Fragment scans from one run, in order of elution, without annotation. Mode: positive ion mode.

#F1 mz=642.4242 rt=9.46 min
642.4241 (100)
639.9415 (12)
639.4010 (11)
640.4398 (10)
640.5776 (5)
626.1968 (4)
631.9440 (4)
640.0988 (4)
117.0876 (3)
133.0911 (3)
504.3203 (3)
424.2796 (3)
197.0899 (3)
640.7454 (3)
617.8157 (3)
241.1752 (3)
567.1027 (3)
567.2781 (3)
462.8173 (3)
571.2847 (3)
606.3906 (3)
635.9282 (3)

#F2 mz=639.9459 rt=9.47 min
639.9447 (100)
226.9583 (97)
636.3849 (65)
501.2108 (64)
636.4351 (64)
311.2517 (60)
489.8329 (60)
538.5269 (60)
218.1050 (59)
163.0797 (57)
284.1589 (57)
356.1723 (55)
417.2721 (53)
568.2784 (53)
638.3952 (53)
283.2708 (52)
331.1468 (51)
597.4133 (51)
470.1484 (50)
636.2103 (49)
404.3156 (48)
532.3438 (48)

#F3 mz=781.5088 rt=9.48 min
781.5078 (100)
495.2928 (26)
567.3174 (26)
779.4939 (18)
595.3443 (18)
455.1911 (15)
373.1117 (15)
375.2520 (14)
568.3190 (14)
429.1948 (12)
303.2343 (12)
301.0924 (11)
457.2035 (11)
473.3093 (11)
282.2794 (11)
469.2012 (10)
440.2344 (10)
693.4260 (10)
554.3019 (10)
315.0966 (10)
582.3375 (10)
456.1936 (9)

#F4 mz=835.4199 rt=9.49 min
429.2040 (100)
218.1045 (47)
226.9514 (14)
430.2075 (13)
431.2015 (13)
219.1085 (12)
172.1168 (10)
432.2044 (8)
220.1051 (8)
288.9211 (8)
833.5338 (7)
430.3679 (6)
173.1162 (6)
566.8892 (6)
433.2047 (5)
158.9639 (5)
361.2787 (4)
798.8810 (4)
523.5994 (4)
417.9393 (4)
522.5923 (4)
562.8643 (4)

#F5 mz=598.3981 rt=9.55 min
598.3976 (100)
595.9241 (9)
596.4211 (4)
288.1846 (3)
226.9527 (3)
595.3879 (3)
177.1112 (3)
595.3680 (3)
179.1310 (2)
468.1878 (2)
263.1217 (2)
217.1072 (2)
291.1340 (2)
377.2247 (2)
402.3061 (2)
188.1083 (2)
273.2876 (2)
595.8445 (2)
402.7971 (2)
473.0999 (2)
139.1535 (2)
265.1589 (2)

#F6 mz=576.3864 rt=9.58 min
576.3859 (100)
573.4459 (19)
285.2459 (16)
573.3951 (14)
221.1422 (13)
574.4415 (9)
253.1327 (8)
430.2185 (8)
173.0454 (7)
433.9449 (7)
226.9494 (7)
565.9240 (7)
286.2457 (6)
532.9778 (6)
271.1165 (6)
513.4409 (6)
566.3845 (6)
345.1507 (6)
558.4091 (6)
411.3111 (6)
532.5645 (6)
372.1717 (5)

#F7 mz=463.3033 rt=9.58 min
463.3044 (100)
270.2442 (17)
242.2128 (14)
314.7508 (9)
201.0820 (8)
170.0460 (8)
437.8954 (8)
423.3224 (7)
123.0390 (7)
351.1773 (7)
352.1847 (6)
373.7933 (6)
298.2723 (6)
289.2461 (6)
305.1463 (6)
400.4246 (6)
424.3127 (6)
242.2921 (6)
339.2483 (5)

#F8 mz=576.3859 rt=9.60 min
576.3831 (100)
574.4088 (6)
412.3243 (5)
573.9109 (3)
358.3422 (3)
573.4307 (3)
226.9545 (3)
285.2432 (3)
555.3577 (3)
347.1802 (2)
573.4504 (2)
369.2867 (2)
510.8694 (2)
90.9746 (2)
566.3788 (2)
560.3710 (2)
320.2314 (2)
352.1732 (2)
270.2436 (2)
210.1165 (2)
235.1326 (2)
263.0763 (2)

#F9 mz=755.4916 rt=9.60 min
755.4924 (100)
541.2955 (48)
315.1096 (24)
542.3170 (20)
357.1448 (18)
301.0847 (16)
737.4916 (15)
410.7703 (15)
415.1439 (12)
604.9216 (11)
362.9367 (11)
285.2486 (10)
453.3763 (10)
185.0389 (10)
430.9095 (10)
158.9594 (10)
195.0950 (10)
269.1424 (10)
294.9484 (10)
215.1239 (10)
296.9131 (10)
619.9094 (10)

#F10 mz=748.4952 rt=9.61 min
748.4943 (100)
745.4233 (9)
709.3829 (9)
688.4760 (9)
470.3555 (7)
517.1938 (7)
158.9670 (7)
184.0695 (7)
291.1983 (7)
195.0061 (6)
592.5148 (6)
160.9953 (6)
217.0513 (6)
448.0835 (6)
686.4834 (6)
728.4331 (6)
208.1341 (6)
572.4551 (6)
265.1749 (5)
395.2692 (5)
678.8817 (5)
735.9327 (5)

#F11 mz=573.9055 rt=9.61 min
573.9067 (100)
285.2424 (62)
221.1331 (60)
571.4165 (59)
570.3193 (52)
459.3524 (51)
447.2290 (46)
135.1203 (44)
166.0891 (44)
359.7786 (44)
151.8488 (43)
303.1370 (43)
320.1852 (43)
226.9567 (41)
566.8990 (41)
440.9565 (40)
565.3862 (40)
566.3828 (40)
572.3790 (40)
504.7672 (39)
380.2912 (38)
457.3631 (38)

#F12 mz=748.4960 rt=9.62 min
748.4956 (100)
709.3733 (6)
226.9508 (6)
730.4900 (5)
651.2829 (5)
710.3661 (5)
745.4459 (5)
446.2895 (5)
688.4599 (4)
207.1320 (4)
654.4595 (4)
226.1674 (3)
333.2207 (3)
431.2997 (3)
188.1462 (3)
407.2370 (3)
587.8111 (3)
711.3815 (3)
94.0691 (3)
252.1582 (3)
202.9920 (3)
252.2656 (3)

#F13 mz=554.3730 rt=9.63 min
554.3735 (100)
551.3371 (13)
552.3936 (13)
417.2229 (10)
221.1388 (10)
185.1426 (7)
115.1151 (6)
309.7228 (6)
513.2778 (6)
543.8680 (6)
217.1948 (6)
393.2106 (6)
188.1048 (5)
543.3641 (5)
133.0903 (5)
244.1255 (5)
297.1363 (5)
336.2165 (5)
408.7561 (5)
178.1175 (5)
177.1072 (5)
239.1215 (5)

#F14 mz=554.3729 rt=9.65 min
554.3702 (100)
551.8911 (10)
543.8879 (4)
552.3895 (4)
151.0970 (3)
525.2839 (3)
551.3487 (3)
232.1293 (2)
417.7557 (2)
494.5824 (2)
170.1367 (2)
445.3952 (2)
214.1619 (2)
358.2630 (2)
544.3921 (2)
150.1374 (2)
289.0293 (2)
331.1214 (2)
377.2244 (2)
525.3614 (2)
223.0634 (2)
298.6744 (2)

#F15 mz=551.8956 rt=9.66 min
551.8904 (100)
543.3821 (78)
543.8703 (53)
544.3833 (46)
549.3453 (45)
408.7363 (43)
336.2642 (39)
499.3550 (36)
417.3004 (34)
549.4085 (34)
399.2426 (34)
540.1208 (34)
427.4082 (32)
177.1127 (32)
191.1824 (32)
417.2313 (32)
183.0317 (31)
228.0596 (31)
276.1465 (30)
481.2610 (30)
513.4134 (29)
425.3170 (28)

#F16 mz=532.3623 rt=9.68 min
532.3572 (100)
521.3651 (12)
529.3698 (11)
395.2498 (9)
479.1956 (7)
184.8886 (7)
298.1627 (7)
239.0851 (7)
123.9433 (6)
200.9580 (6)
395.7246 (6)
529.8729 (6)
458.4280 (6)
266.1286 (6)
385.2040 (6)
195.1814 (5)
459.2719 (5)
252.1271 (5)
530.3807 (5)
253.2911 (5)
314.8533 (5)
367.3130 (5)

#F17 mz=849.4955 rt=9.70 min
781.5087 (100)
567.3129 (66)
803.4859 (48)
782.5147 (43)
299.0689 (35)
527.2830 (32)
568.3224 (28)
535.2815 (26)
804.4934 (26)
259.0757 (21)
588.4672 (17)
639.3710 (15)
315.1035 (14)
477.3223 (14)
185.0427 (14)
511.2464 (14)
783.5230 (13)
281.0553 (13)
642.3616 (12)
395.2457 (12)
311.2621 (11)
763.5030 (11)

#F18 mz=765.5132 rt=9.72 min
765.5091 (100)
495.2912 (26)
763.4943 (12)
511.2848 (9)
496.2912 (7)
243.0873 (2)
185.0396 (2)
509.2735 (2)
497.2950 (2)
281.1028 (2)
203.0514 (2)
311.2566 (2)
237.2249 (2)
513.2894 (2)
603.4525 (2)
294.2138 (1)
310.2446 (1)
202.1156 (1)
291.1933 (1)
473.3154 (1)
277.2051 (1)
626.8831 (1)

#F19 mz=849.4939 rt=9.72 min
781.5041 (100)
567.3110 (93)
782.5079 (50)
804.4963 (37)
495.2933 (34)
299.0715 (32)
803.4868 (30)
527.2778 (26)
535.2819 (25)
568.3126 (23)
528.2775 (23)
313.1725 (20)
357.1526 (20)
483.2191 (18)
536.2905 (17)
259.0801 (16)
610.3693 (16)
783.5114 (16)
763.5036 (15)
847.9337 (15)
609.3527 (13)
765.4940 (13)

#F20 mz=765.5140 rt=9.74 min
765.5115 (100)
495.2913 (31)
763.4963 (27)
511.2846 (13)
496.2965 (8)
237.2198 (3)
473.3325 (3)
497.2887 (2)
226.9511 (2)
505.3879 (2)
512.2915 (2)
311.2586 (2)
191.1133 (2)
685.4387 (2)
435.1632 (2)
264.1387 (2)
329.2453 (2)
516.5959 (2)
111.0067 (2)
223.2102 (2)
562.3705 (2)
325.1489 (2)

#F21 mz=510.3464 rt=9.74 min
510.3440 (100)
508.5807 (29)
508.3630 (8)
499.3482 (7)
373.2121 (4)
188.0997 (4)
500.3535 (4)
271.3334 (4)
482.2698 (4)
232.1306 (3)
208.0476 (3)
253.2935 (3)
254.1461 (3)
156.1396 (3)
397.2282 (3)
469.1470 (3)
440.2499 (3)
441.3193 (3)
341.2330 (3)
507.8783 (3)
329.1867 (3)
398.2488 (3)

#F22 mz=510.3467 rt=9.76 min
510.3461 (100)
508.5831 (26)
499.3479 (6)
499.8645 (5)
373.2114 (4)
508.3707 (4)
336.2656 (2)
508.6685 (2)
478.6815 (2)
356.1386 (2)
495.6630 (2)
507.8765 (2)
499.3997 (2)
455.7436 (2)
507.3285 (2)
373.7061 (2)
132.0893 (2)
254.1498 (2)
472.7277 (2)
199.1259 (2)
290.1977 (2)
443.1822 (2)

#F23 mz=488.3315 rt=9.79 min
488.3313 (100)
485.3446 (8)
152.0448 (6)
210.1166 (6)
481.3362 (6)
307.2281 (5)
166.0918 (5)
443.1905 (5)
486.3543 (5)
434.2348 (5)
455.3698 (5)
486.8124 (5)
485.7988 (5)
478.3376 (5)
483.2544 (5)
485.2943 (5)
351.7030 (5)
222.0899 (5)
442.3741 (5)
456.3809 (5)
320.1853 (5)
337.2612 (5)

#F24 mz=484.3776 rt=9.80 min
484.3767 (100)
482.5258 (23)
359.2619 (17)
380.2758 (15)
336.7534 (15)
181.0908 (15)
177.1048 (14)
441.3328 (14)
351.2133 (13)
482.2926 (13)
292.2212 (13)
481.5438 (13)
477.3416 (13)
454.4404 (13)
477.8503 (13)
349.2744 (12)
314.2744 (12)
454.3718 (12)
149.1323 (11)
468.3642 (11)
120.0753 (11)
314.2497 (11)

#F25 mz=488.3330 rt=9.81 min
488.3317 (100)
477.3394 (5)
486.3405 (3)
412.1744 (3)
188.0992 (2)
347.1651 (2)
457.8010 (2)
442.1894 (2)
452.7025 (2)
478.3480 (2)
485.8554 (2)
485.3676 (2)
486.3954 (2)
342.1232 (2)
351.6988 (2)
200.9519 (2)
276.1590 (2)
419.2085 (2)
429.3474 (2)
424.7998 (2)
254.1367 (2)
311.2524 (2)

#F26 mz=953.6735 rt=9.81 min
953.6726 (100)
495.5604 (10)
477.3177 (8)
226.9510 (6)
782.5167 (6)
838.2516 (6)
781.5214 (6)
353.1593 (6)
303.1541 (5)
242.9256 (5)
489.1412 (5)
495.3212 (5)
638.4136 (5)
926.6082 (5)
344.2389 (5)
503.3373 (5)
748.5021 (5)
951.6677 (5)
883.5673 (5)
309.1523 (4)
579.2487 (4)
617.4442 (4)

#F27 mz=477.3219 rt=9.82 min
477.3184 (100)
475.3168 (11)
365.1932 (6)
210.1175 (5)
269.1487 (5)
413.2657 (5)
474.4633 (5)
153.0508 (5)
340.7005 (5)
188.1015 (4)
242.2948 (4)
474.3053 (4)
437.2371 (4)
444.2545 (4)
271.2746 (4)
474.3549 (4)
196.0241 (3)
397.2253 (3)
469.4837 (3)
326.9382 (3)
436.2017 (3)
475.4619 (3)

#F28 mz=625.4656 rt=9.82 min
625.4626 (100)
234.1510 (13)
249.1970 (10)
280.1505 (10)
441.8297 (10)
399.2463 (10)
608.4642 (10)
622.9045 (9)
460.8200 (9)
623.3909 (8)
408.7199 (8)
223.0662 (8)
226.9550 (8)
622.9988 (8)
376.2200 (7)
432.9665 (7)
455.3777 (7)
610.6109 (7)
288.9258 (7)
622.4030 (7)
330.2419 (7)
391.2443 (7)

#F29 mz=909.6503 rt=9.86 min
909.6483 (100)
651.3796 (4)
423.2887 (4)
513.1072 (4)
329.0972 (4)
158.9671 (3)
226.1677 (3)
860.5662 (3)
160.9601 (3)
510.8653 (3)
522.5850 (3)
634.8735 (3)
89.9094 (3)
458.2982 (3)
906.5806 (3)
315.1922 (3)
460.2956 (3)
513.2289 (3)
594.3932 (3)
334.9705 (3)
415.2305 (3)
560.4043 (3)

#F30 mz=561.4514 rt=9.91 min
558.3735 (100)
561.4517 (76)
559.3832 (74)
197.0802 (53)
545.4537 (47)
311.2534 (35)
288.9247 (24)
252.2660 (22)
280.2784 (22)
390.2302 (21)
304.1739 (21)
446.2447 (21)
205.2223 (20)
388.2478 (20)
406.4189 (20)
94.8795 (19)
111.0489 (19)
391.7291 (19)
109.0992 (19)
111.1139 (19)
135.1194 (19)
283.2742 (18)

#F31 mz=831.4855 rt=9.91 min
763.4967 (100)
764.4980 (63)
813.4803 (27)
765.5026 (26)
785.4766 (17)
766.5075 (16)
588.4754 (14)
535.2938 (13)
587.4645 (13)
477.3229 (13)
814.4845 (13)
313.1736 (12)
829.4865 (12)
495.2939 (11)
313.2805 (11)
787.4800 (10)
811.2949 (10)
236.2079 (10)
625.3709 (9)
656.9468 (9)
299.2388 (9)
815.3520 (9)

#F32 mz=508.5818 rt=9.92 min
508.5806 (100)
253.1453 (10)
460.8421 (10)
506.4251 (10)
505.3987 (10)
213.1326 (9)
469.3767 (9)
265.1848 (9)
439.3246 (9)
461.4616 (9)
237.1078 (9)
319.2959 (9)
384.3022 (8)
200.1014 (8)
302.1023 (8)
138.0946 (8)
434.3314 (8)
270.3161 (8)
363.2744 (8)
293.2119 (8)
278.2104 (7)
291.1984 (7)

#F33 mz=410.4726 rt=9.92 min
410.4712 (100)
97.0685 (12)
391.3349 (12)
282.1068 (10)
200.9438 (9)
204.1293 (9)
193.9712 (9)
237.2181 (9)
207.0048 (8)
284.3066 (8)
312.1559 (8)
408.3063 (8)
292.1125 (8)
229.0343 (8)
255.0196 (8)
127.0077 (7)
269.0642 (7)
107.0905 (7)
119.9882 (7)
272.1080 (7)
93.0684 (7)
135.1157 (7)

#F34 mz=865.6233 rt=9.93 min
865.6188 (100)
477.3173 (8)
583.2499 (6)
781.5035 (5)
767.3597 (4)
226.9523 (4)
252.9789 (4)
413.1975 (4)
655.2729 (3)
861.6732 (3)
270.9893 (3)
800.4390 (3)
268.9956 (3)
651.3762 (3)
863.5711 (3)
223.2059 (3)
229.1186 (3)
286.9867 (3)
546.4653 (3)
547.2122 (3)
631.4457 (3)
654.8829 (3)

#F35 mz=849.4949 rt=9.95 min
781.5079 (100)
651.3686 (83)
587.4667 (66)
782.5148 (48)
803.4861 (44)
535.2868 (44)
813.4822 (41)
814.4788 (36)
652.3727 (36)
783.5065 (30)
603.4539 (28)
815.4850 (27)
829.4685 (24)
495.2928 (24)
588.4641 (23)
763.5079 (22)
299.0706 (21)
259.0755 (19)
231.0000 (16)
847.4642 (16)
362.9338 (16)
849.4988 (14)

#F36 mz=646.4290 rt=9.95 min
646.4302 (100)
474.2849 (25)
280.1595 (19)
526.3867 (17)
414.2527 (16)
559.2705 (16)
216.1388 (16)
644.4067 (15)
475.2809 (15)
223.0933 (15)
534.3065 (15)
226.9464 (14)
586.4055 (14)
362.1574 (11)
327.2914 (10)
229.1186 (10)
642.9471 (9)
414.2823 (9)
422.2455 (9)
215.0365 (9)
235.1394 (9)
236.1743 (9)

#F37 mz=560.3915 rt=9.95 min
560.3901 (100)
558.3723 (35)
545.4559 (24)
557.3829 (12)
311.2624 (12)
236.1309 (11)
500.3711 (10)
388.2456 (9)
448.3534 (9)
132.0824 (8)
190.1249 (8)
254.1434 (8)
121.0694 (8)
330.2099 (8)
337.2685 (8)
356.9201 (7)
199.1369 (7)
219.1200 (7)
288.9247 (7)
461.2736 (7)
409.3282 (7)
449.2512 (7)

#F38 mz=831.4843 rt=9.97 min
763.4952 (100)
764.4975 (38)
765.4985 (12)
495.2885 (12)
813.4755 (10)
509.2749 (10)
603.4554 (8)
829.4707 (8)
587.4648 (7)
496.2979 (7)
766.5147 (5)
535.2868 (4)
786.4816 (4)
604.4550 (4)

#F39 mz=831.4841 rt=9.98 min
763.4966 (100)
764.5006 (47)
765.5030 (20)
495.2946 (9)
497.2948 (6)
259.0743 (5)
785.4781 (5)
349.2366 (5)
509.2682 (5)
603.4593 (4)

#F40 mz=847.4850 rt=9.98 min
587.4642 (100)
781.5092 (63)
813.4784 (60)
814.4818 (47)
588.4688 (46)
349.2337 (39)
847.4826 (31)
803.4863 (28)
829.4680 (28)
651.3708 (27)
507.3694 (27)
603.4522 (25)
763.4945 (25)
800.4294 (25)
353.2605 (22)
830.4729 (22)
782.5096 (21)
815.4866 (21)
831.4825 (20)
799.4274 (19)
291.1977 (18)
715.3664 (16)

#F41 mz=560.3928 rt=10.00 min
560.3924 (100)
558.3740 (32)
388.2426 (27)
545.4507 (17)
500.3666 (16)
236.1234 (10)
163.1079 (10)
558.5403 (10)
386.2279 (10)
254.1418 (8)
237.1306 (8)
558.4524 (8)
465.3811 (8)
369.3752 (7)
208.1344 (7)
180.1456 (6)
230.1168 (6)
305.1731 (6)
259.1223 (6)
162.1285 (6)
544.5560 (6)
136.0843 (5)

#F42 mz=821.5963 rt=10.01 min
821.5969 (100)
226.9536 (12)
216.1410 (10)
526.3432 (8)
708.9656 (8)
159.1002 (8)
533.2722 (8)
767.5150 (8)
106.9486 (7)
764.4821 (7)
366.2539 (7)
550.3519 (7)
780.4811 (7)
633.7384 (7)
584.8904 (7)
581.3542 (6)
817.5278 (6)
172.0394 (6)
325.2364 (6)
446.2834 (6)
448.2780 (6)
478.3207 (6)

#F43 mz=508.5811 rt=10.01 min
508.5837 (100)
371.1688 (19)
386.1106 (9)
413.2668 (9)
254.1405 (9)
327.9183 (9)
486.8393 (8)
393.3062 (8)
302.8292 (8)
442.3453 (8)
505.2956 (8)
161.0132 (7)
489.8115 (7)
391.9224 (7)
256.3019 (7)
377.2172 (7)
506.5621 (7)
447.3601 (7)
168.1393 (7)
403.3046 (7)
491.3980 (7)
505.4208 (7)

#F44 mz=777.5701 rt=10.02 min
777.5671 (100)
651.3700 (48)
567.3146 (19)
652.3754 (18)
495.2918 (9)
397.1446 (8)
763.4957 (5)
357.1503 (5)
315.1079 (4)
568.3182 (4)
509.2719 (4)
393.3052 (4)
595.3394 (4)
627.3715 (4)
774.8786 (4)
496.2833 (3)
545.4543 (3)
183.1085 (3)
511.2874 (3)
744.4913 (3)
306.8967 (3)
363.1682 (3)

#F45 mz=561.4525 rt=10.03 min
561.4456 (100)
448.2662 (76)
312.2566 (59)
545.4984 (50)
558.3793 (45)
545.4615 (42)
288.9247 (39)
388.2466 (38)
181.1257 (35)
239.1618 (35)
258.2324 (33)
559.3846 (33)
427.3755 (32)
219.7448 (32)
403.7403 (32)
459.3142 (32)
559.5614 (32)
107.0864 (31)
188.1028 (31)
451.3411 (30)
490.4101 (30)
226.9553 (30)

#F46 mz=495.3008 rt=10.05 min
495.3001 (100)
226.9530 (7)
243.2935 (3)
413.2545 (3)
493.5835 (2)
362.9267 (2)
363.2063 (2)
483.0535 (2)
450.5175 (2)
456.0922 (2)
437.2213 (2)
493.5501 (2)
160.9904 (2)
352.2221 (2)
429.2329 (2)
242.2895 (1)
287.1453 (1)
370.2972 (1)
165.1291 (1)
217.9994 (1)
415.2631 (1)
393.2074 (1)

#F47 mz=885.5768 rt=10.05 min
495.3008 (100)
413.2653 (38)
496.3041 (31)
494.5640 (11)
414.2689 (9)
495.5680 (8)
497.3067 (7)
885.5757 (4)

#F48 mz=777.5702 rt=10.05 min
651.3707 (100)
777.5695 (64)
495.2905 (22)
652.3737 (21)
567.3132 (21)
413.2695 (12)
763.5007 (11)
201.0426 (9)
311.2595 (9)
581.3206 (8)
315.0987 (6)
389.3054 (6)
397.1479 (6)
471.2191 (6)
489.3172 (6)
496.2910 (6)
471.3058 (5)
277.8555 (5)
357.1511 (5)
651.4631 (5)
545.4866 (5)
414.2713 (4)

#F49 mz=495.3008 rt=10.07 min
495.3003 (100)
226.9510 (26)
178.0968 (7)
421.7556 (7)
197.9516 (6)
123.1186 (5)
360.3295 (5)
226.9887 (5)
294.9319 (5)
171.1195 (5)
188.2314 (5)
493.2172 (5)
288.9199 (5)
446.3551 (5)
492.5433 (5)
168.1756 (5)
341.2122 (5)
465.2141 (5)
158.9671 (5)
343.0154 (5)
460.2749 (5)
492.4114 (5)

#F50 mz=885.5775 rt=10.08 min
495.3003 (100)
494.5668 (52)
413.2661 (45)
495.5672 (37)
496.3024 (35)
885.5723 (18)
496.5676 (14)
374.2902 (13)
767.5179 (12)
228.9534 (11)
273.1853 (10)
414.2742 (10)
497.3105 (9)
319.2253 (8)
205.1486 (8)
237.1572 (8)
312.3344 (8)
226.9519 (7)
407.1620 (7)
410.7994 (7)
822.5966 (7)
158.9522 (7)

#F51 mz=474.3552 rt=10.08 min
474.3561 (100)
472.3438 (12)
472.4862 (11)
249.0676 (11)
471.3419 (11)
386.2712 (8)
268.2852 (7)
188.0786 (6)
193.0443 (6)
371.8917 (6)
417.2555 (6)
471.4229 (6)
125.0557 (6)
269.8681 (6)
413.2792 (6)
362.2368 (6)
438.2167 (6)
469.2094 (6)
200.9469 (6)
305.1274 (6)
334.6688 (6)
250.1000 (6)

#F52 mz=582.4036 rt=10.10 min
582.4031 (100)
562.4418 (18)
379.9155 (16)
311.2581 (14)
251.1961 (13)
313.2738 (12)
325.2381 (11)
561.4459 (10)
580.3618 (10)
400.2320 (9)
219.0172 (9)
135.1205 (8)
269.1396 (8)
151.1144 (8)
158.9998 (8)
121.0980 (8)
206.1957 (7)
226.9536 (7)
104.0062 (7)
312.2763 (7)
136.1169 (7)
183.1397 (7)

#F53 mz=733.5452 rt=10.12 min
733.5422 (100)
226.9511 (17)
731.4755 (13)
392.2873 (12)
277.1594 (9)
392.1901 (9)
371.1667 (9)
675.9150 (9)
294.9366 (8)
453.3513 (8)
730.8295 (8)
196.0690 (8)
550.8557 (8)
259.1413 (7)
279.1637 (7)
365.3365 (7)
363.8890 (7)
391.2810 (7)
433.2571 (7)
473.2687 (7)
575.5828 (7)
177.0599 (7)

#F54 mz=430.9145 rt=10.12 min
391.2807 (100)
226.9524 (34)
362.9206 (23)
411.3636 (16)
429.3342 (16)
294.9350 (14)
252.8763 (12)
133.0859 (11)
279.1504 (11)
412.4135 (10)
429.3782 (10)
174.1360 (10)
127.1468 (10)
393.3888 (10)
158.9672 (9)
392.2878 (9)
416.3625 (9)
392.3302 (9)
393.2828 (9)
411.2627 (9)
344.2617 (9)
390.7217 (8)

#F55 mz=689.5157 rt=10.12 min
689.5167 (100)
467.3855 (7)
493.6541 (5)
117.0941 (5)
434.2931 (5)
149.0497 (4)
488.8649 (4)
686.4234 (4)
618.7264 (4)
213.1094 (4)
413.2812 (4)
577.3741 (4)
342.2600 (4)
613.4044 (4)
152.0598 (4)
177.1155 (4)
687.5517 (4)
235.1236 (4)
329.8521 (4)
687.5046 (4)
226.9584 (4)
449.2977 (4)

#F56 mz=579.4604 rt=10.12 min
576.3762 (100)
577.3710 (87)
193.0910 (84)
141.0540 (74)
325.2369 (73)
506.3245 (71)
413.2584 (70)
170.1524 (68)
362.9446 (65)
173.1790 (64)
576.8928 (64)
241.1476 (61)
161.0611 (58)
375.8040 (57)
422.9859 (57)
185.1375 (53)
311.2556 (53)
362.2361 (53)
252.8669 (52)
306.9005 (52)
313.1891 (52)
576.4129 (52)

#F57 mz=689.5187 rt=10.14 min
689.5166 (100)
467.3680 (5)
155.1073 (3)
125.9336 (3)
171.1061 (3)
373.2430 (3)
169.1959 (3)
174.1305 (3)
241.1319 (3)
370.2699 (3)
686.4225 (3)
236.9299 (3)
488.8706 (3)
605.8810 (2)
257.8264 (2)
377.2321 (2)
175.1376 (2)
431.9159 (2)
468.3897 (2)
254.2321 (2)
373.3391 (2)
417.2801 (2)

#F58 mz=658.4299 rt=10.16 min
658.4280 (100)
274.1427 (19)
292.1518 (18)
598.4024 (11)
246.1494 (11)
374.1540 (11)
228.1375 (9)
486.2817 (9)
546.3044 (8)
191.0725 (7)
426.2565 (7)
599.4126 (6)
547.3062 (6)
314.1320 (6)
257.1320 (6)
538.3771 (6)
175.0719 (6)
251.0792 (6)
613.3533 (6)
156.0704 (5)
247.1353 (5)
320.7053 (5)

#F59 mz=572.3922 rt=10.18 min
572.3911 (100)
202.1230 (27)
400.2428 (18)
266.1340 (13)
220.1302 (11)
317.1689 (10)
513.3856 (9)
512.3667 (9)
569.3890 (9)
249.1292 (8)
553.4857 (8)
288.1227 (8)
187.0292 (7)
547.2424 (7)
122.0588 (7)
185.0941 (6)
174.1321 (6)
175.1166 (6)
203.1315 (6)
289.2122 (6)
502.3386 (6)
540.3524 (6)

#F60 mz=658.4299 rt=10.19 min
658.4295 (100)
274.1452 (26)
486.2845 (22)
246.1513 (21)
292.1548 (18)
247.1501 (14)
598.4069 (14)
599.4120 (14)
275.1493 (14)
256.1305 (10)
538.3829 (8)
585.3813 (8)
201.1264 (7)
530.3677 (7)
426.2639 (7)
456.8444 (7)
219.1496 (7)
293.1678 (7)
358.1597 (7)
404.1681 (6)
380.1287 (6)
524.8176 (6)

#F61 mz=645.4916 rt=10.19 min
645.4927 (100)
427.2978 (4)
258.3030 (3)
253.1075 (3)
474.2979 (3)
546.4286 (3)
310.9152 (3)
510.9106 (3)
543.3540 (3)
222.1257 (3)
274.0810 (3)
514.8849 (3)
217.1223 (3)
442.8684 (3)
478.3142 (3)
586.7155 (3)
603.2451 (3)
243.9302 (3)
265.2887 (3)
273.1430 (3)
477.1769 (3)
158.9672 (3)

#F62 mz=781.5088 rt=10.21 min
781.5052 (100)
651.3713 (69)
681.4178 (32)
567.3096 (18)
495.2885 (17)
652.3787 (15)
608.5192 (13)
469.1736 (11)
777.5589 (11)
779.5034 (11)
497.3048 (11)
226.9465 (10)
682.4250 (10)
357.1500 (9)
568.3216 (9)
763.5015 (9)
653.3742 (8)
189.1219 (8)
393.2936 (7)
496.2899 (7)
721.3029 (6)
679.4570 (6)

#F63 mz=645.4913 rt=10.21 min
645.4910 (100)
439.1516 (10)
643.4711 (8)
488.3190 (7)
477.5455 (6)
263.1956 (6)
320.8547 (5)
584.8652 (5)
608.3370 (5)
477.7630 (5)
507.0045 (5)
234.0807 (5)
311.2901 (5)
641.4352 (5)
197.0619 (5)
201.0479 (5)
559.3115 (5)
642.4185 (5)
135.0878 (4)
372.1636 (4)
390.2769 (4)
430.9199 (4)

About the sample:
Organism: Cyanobacteria
MS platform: maXis
Preparation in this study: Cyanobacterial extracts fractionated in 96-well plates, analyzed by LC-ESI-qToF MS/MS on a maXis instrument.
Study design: A library of chromatographic fractions from cyanobacteria collections was profiled by LC-MS/MS for molecular networking and natural product discovery. Runs are plate-well fractions plus DMSO and solvent blanks; no treatment comparison is designed.
Method: LC-ESI-qToF MS/MS, maXis
Dataset: Cyanobacteria
